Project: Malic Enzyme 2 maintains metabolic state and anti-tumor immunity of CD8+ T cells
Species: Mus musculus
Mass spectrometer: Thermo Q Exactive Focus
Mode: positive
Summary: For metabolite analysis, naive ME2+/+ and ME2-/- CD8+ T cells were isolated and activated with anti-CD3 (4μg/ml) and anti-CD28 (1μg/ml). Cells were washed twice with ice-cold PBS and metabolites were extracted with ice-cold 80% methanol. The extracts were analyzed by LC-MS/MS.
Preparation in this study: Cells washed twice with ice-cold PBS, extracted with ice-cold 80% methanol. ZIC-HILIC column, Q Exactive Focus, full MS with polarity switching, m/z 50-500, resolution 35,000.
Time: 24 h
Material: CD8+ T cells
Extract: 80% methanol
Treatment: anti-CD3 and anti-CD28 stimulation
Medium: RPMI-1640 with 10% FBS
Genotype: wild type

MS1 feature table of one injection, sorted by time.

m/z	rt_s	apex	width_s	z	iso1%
88.076	9	1.3e6	33	-	-
104.107	22	2.3e6	16	-	-
186.222	37	1.1e5	26	-	-
88.076	58	1.2e6	9	-	-
88.076	83	1.2e6	31	-	-
668.075	117	1.8e5	7	1	40
491.292	119	3.9e5	6	1	31
104.107	122	2.3e6	6	-	-
492.323	122	4.8e5	7	1	37
339.157	122	2.9e5	5	1	11
396.104	122	2.6e5	5	-	-
311.126	123	2.0e6	6	1	11
88.076	123	1.3e6	55	-	-
475.297	123	8.6e5	8	1	30
327.100	123	4.3e5	6	1	16
599.263	123	2.5e5	5	1	26
497.279	123	1.8e5	6	1	34
419.234	123	1.7e5	7	1	27
694.137	124	1.5e5	10	1	52
533.350	124	1.1e5	5	-	-
385.178	125	3.7e5	6	1	23
284.189	125	2.3e5	7	-	-
645.284	125	1.4e5	6	-	-
223.045	125	1.4e5	6	-	-
363.196	125	1.2e5	6	-	-
659.300	125	1.2e5	6	1	34
371.162	126	6.5e5	6	1	20
344.225	126	4.6e5	6	1	22
358.241	126	2.6e5	6	1	23
335.165	126	2.3e5	6	-	-
675.676	126	2.1e5	9	1	54
349.181	126	2.0e5	6	-	-
387.136	126	1.3e5	7	-	-
189.058	126	1.1e5	9	-	-
357.147	127	8.8e5	6	1	17
330.210	127	4.8e5	6	1	15
373.121	127	2.2e5	6	-	-
619.614	127	1.7e5	9	1	41
321.149	127	1.1e5	6	-	-
416.267	127	1.1e5	6	-	-
343.131	128	4.5e5	6	1	22
316.194	128	2.1e5	5	-	-
460.294	128	1.4e5	6	-	-
363.310	128	1.3e5	7	-	-
324.846	129	1.7e6	12	1	7
233.915	129	1.7e6	10	1	5
322.847	129	1.3e6	11	1	6
250.941	129	3.4e5	9	-	-
341.872	129	3.3e5	12	-	-
237.911	129	3.3e5	9	-	-
252.939	129	2.9e5	9	-	-
310.830	129	1.5e5	10	-	-
428.806	129	1.5e5	13	-	-
210.899	129	1.4e5	9	-	-
328.842	129	1.2e5	13	-	-
424.363	129	1.2e5	7	-	-
504.321	129	1.2e5	11	1	28
212.897	129	1.2e5	8	-	-
413.778	129	1.3e6	10	1	7
502.711	129	8.5e5	9	-	-
504.709	129	7.8e5	7	1	8
411.780	129	7.5e5	10	-	-
152.948	129	5.4e5	13	-	-
593.642	129	5.0e5	7	1	8
591.644	129	4.7e5	7	-	-
682.574	129	3.0e5	5	-	-
339.874	129	2.6e5	11	-	-
154.947	129	2.5e5	14	-	-
684.573	129	2.1e5	6	-	-
432.803	129	2.0e5	10	-	-
680.576	129	1.8e5	6	-	-
332.812	129	1.5e5	10	-	-
771.507	129	1.4e5	5	-	-
130.966	129	1.2e5	9	-	-
773.505	129	1.2e5	5	-	-
500.713	130	3.5e5	7	-	-
241.881	130	2.2e5	12	-	-
243.879	130	2.1e5	11	-	-
123.964	130	2.0e5	21	-	-
589.645	130	1.7e5	7	-	-
399.762	130	1.3e5	10	-	-
597.638	130	1.2e5	5	-	-
308.832	130	1.1e5	11	-	-
340.215	131	7.6e5	5	1	18
121.966	131	4.9e5	21	-	-
345.170	131	3.5e5	5	1	13
430.805	131	2.6e5	12	-	-
417.774	131	2.6e5	9	-	-
160.915	131	1.8e5	14	-	-
519.737	131	1.8e5	8	-	-
361.273	131	1.7e5	10	1	26
468.389	131	1.6e5	6	1	31
343.870	131	1.6e5	9	-	-
521.735	131	1.5e5	9	-	-
385.273	131	1.4e5	7	1	34
162.009	131	1.2e5	10	-	-
330.814	131	1.2e5	10	-	-
146.980	132	1.5e6	23	1	5
367.152	132	3.0e5	5	-	-
512.415	132	1.3e5	6	-	-
337.274	133	1.2e5	11	-	-
304.261	134	3.0e5	15	-	-
360.323	135	1.1e6	15	1	23
239.001	137	2.5e5	15	-	-
208.872	137	1.8e5	6	-	-
194.115	137	1.5e5	15	-	-
80.948	137	1.4e5	11	-	-
206.875	138	1.8e5	6	-	-
355.063	139	1.4e6	5	1	20
377.045	140	1.6e5	5	-	-
252.990	142	1.8e5	5	-	-
801.552	143	3.3e5	6	1	51
685.436	143	3.0e5	7	1	40
219.174	143	2.7e5	7	-	-
818.541	143	2.6e5	7	1	47
615.368	143	2.5e5	5	1	50
515.338	143	2.4e5	6	-	-
934.640	143	2.3e5	6	1	80
632.394	143	1.6e5	5	-	-
680.480	144	1.1e6	7	1	48
536.165	144	9.8e5	11	1	43
621.310	144	7.8e5	6	1	38
721.507	144	5.9e5	7	1	64
638.337	144	3.0e5	6	1	48
586.438	144	1.9e5	5	1	50
708.511	144	1.7e5	8	-	-
702.213	144	1.6e5	5	-	-
623.386	144	1.5e5	9	1	56
436.342	145	2.1e6	5	1	27
454.292	145	1.3e6	5	1	27
637.305	145	1.1e6	5	1	45
465.370	145	1.0e6	5	1	40
261.148	145	8.1e5	5	1	17
654.332	145	7.9e5	5	1	31
553.390	145	5.7e5	7	1	32
335.106	145	5.4e5	5	-	-
819.517	145	4.3e5	5	1	56
475.345	145	4.0e5	7	-	-
89.283	145	3.7e5	5	-	-
478.353	145	3.3e5	6	1	25
475.297	145	3.0e5	5	-	-
607.391	145	2.6e5	8	1	49
495.269	145	2.2e5	5	-	-
73.717	145	2.1e5	7	-	-
407.386	145	1.9e5	5	-	-
89.394	145	1.9e5	5	-	-
371.101	145	1.8e5	12	-	-
189.164	145	1.8e5	5	-	-
481.344	145	1.5e5	5	-	-
628.195	145	1.4e5	5	-	-
599.503	145	1.4e5	5	-	-
464.373	145	1.4e5	5	-	-
742.523	145	1.3e5	6	-	-
175.131	145	1.1e5	6	-	-
71.086	146	1.8e6	5	1	5
473.318	146	1.2e6	5	1	31
121.028	146	9.5e5	5	-	-
407.367	146	4.8e5	6	1	37
191.179	146	4.1e5	9	-	-
501.441	146	3.6e5	5	1	34
490.389	146	2.8e5	5	1	32
190.050	146	2.6e5	7	-	-
217.195	146	1.9e5	7	-	-
177.164	146	1.8e5	10	-	-
498.243	146	1.8e5	5	-	-
203.179	146	1.6e5	7	-	-
389.268	146	1.6e5	6	-	-
285.258	146	1.6e5	5	-	-
490.344	146	1.4e5	5	-	-
195.174	146	1.2e5	9	-	-
487.333	146	1.2e5	5	-	-
527.336	146	1.1e5	4	-	-
167.034	147	1.4e6	5	1	12
113.132	147	1.3e6	5	1	10
474.313	147	8.5e5	5	1	27
497.396	147	4.8e5	4	1	35
492.441	147	2.3e5	4	-	-
458.348	147	1.5e5	5	-	-
231.211	147	1.3e5	6	-	-
531.274	147	1.2e5	5	-	-
457.286	147	1.1e5	4	-	-
750.601	148	2.5e5	9	1	67
674.462	148	2.1e5	5	-	-
402.285	148	2.0e5	8	-	-
691.418	148	1.9e5	6	-	-
484.415	148	1.9e5	6	-	-
321.206	148	1.5e5	5	-	-
355.070	148	1.2e5	12	-	-
301.141	149	8.0e5	6	1	19
360.323	149	7.6e5	7	1	31
897.548	149	5.0e5	6	1	48
81.070	150	1.1e6	3	-	-
205.086	150	9.6e5	7	1	17
250.178	150	9.2e5	7	1	14
483.381	150	8.9e5	5	1	17
776.603	150	4.8e5	6	1	63
221.117	150	3.1e5	7	-	-
362.303	150	2.9e5	7	-	-
317.115	150	2.0e5	5	-	-
129.091	150	1.7e5	7	-	-
